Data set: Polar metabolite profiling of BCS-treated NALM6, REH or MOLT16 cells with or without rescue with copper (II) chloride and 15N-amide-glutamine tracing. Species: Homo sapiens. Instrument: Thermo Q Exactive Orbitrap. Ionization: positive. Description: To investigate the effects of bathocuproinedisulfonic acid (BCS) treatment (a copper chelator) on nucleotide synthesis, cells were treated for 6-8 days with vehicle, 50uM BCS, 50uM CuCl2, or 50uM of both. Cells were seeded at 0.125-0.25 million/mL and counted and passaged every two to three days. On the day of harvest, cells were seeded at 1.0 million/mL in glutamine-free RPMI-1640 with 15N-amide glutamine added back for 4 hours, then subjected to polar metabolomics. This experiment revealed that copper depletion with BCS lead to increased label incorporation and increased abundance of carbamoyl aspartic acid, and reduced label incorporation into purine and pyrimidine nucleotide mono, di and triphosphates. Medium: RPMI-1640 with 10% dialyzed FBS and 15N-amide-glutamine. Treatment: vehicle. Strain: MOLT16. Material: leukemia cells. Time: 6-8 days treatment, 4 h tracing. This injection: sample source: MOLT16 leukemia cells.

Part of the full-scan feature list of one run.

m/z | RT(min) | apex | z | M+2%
302.988 | 5.88 | 9.7e4 | - | -
177.066 | 5.88 | 8.9e4 | - | -
560.044 | 5.90 | 3.1e5 | - | -
207.076 | 5.90 | 2.8e5 | - | -
91.107 | 5.90 | 1.6e5 | - | -
243.049 | 5.90 | 1.5e5 | - | -
304.149 | 5.90 | 1.1e5 | - | -
254.011 | 5.90 | 1.1e5 | - | -
368.008 | 5.90 | 9.0e4 | - | -
384.294 | 5.90 | 8.9e4 | - | -
351.009 | 5.93 | 9.2e5 | 1 | 13
132.097 | 5.93 | 2.6e5 | - | -
190.108 | 5.93 | 1.6e5 | - | -
139.114 | 5.93 | 1.5e5 | - | -
157.050 | 5.93 | 1.3e5 | - | -
179.082 | 5.93 | 1.0e5 | - | -
320.998 | 5.93 | 9.8e4 | - | -
208.170 | 5.93 | 8.5e4 | - | -
362.079 | 5.95 | 4.9e5 | - | -
296.096 | 5.95 | 3.2e5 | - | -
336.023 | 5.95 | 2.6e5 | - | -
181.097 | 5.95 | 1.6e5 | - | -
132.106 | 5.95 | 1.6e5 | - | -
228.232 | 5.95 | 1.0e5 | - | -
185.045 | 5.95 | 9.9e4 | - | -
319.019 | 5.98 | 6.5e5 | - | -
365.089 | 5.98 | 1.5e5 | - | -
366.984 | 5.98 | 1.5e5 | - | -
567.062 | 5.98 | 1.5e5 | - | -
227.103 | 5.98 | 1.1e5 | - | -
664.455 | 5.98 | 9.2e4 | - | -
366.074 | 5.98 | 8.1e4 | - | -
212.103 | 5.98 | 7.9e4 | - | -
367.003 | 6.00 | 5.1e5 | - | -
101.071 | 6.00 | 4.7e5 | - | -
130.061 | 6.00 | 2.4e5 | - | -
154.098 | 6.00 | 2.1e5 | - | -
382.999 | 6.00 | 2.0e5 | - | -
289.072 | 6.00 | 1.6e5 | - | -
747.607 | 6.00 | 1.0e5 | - | -
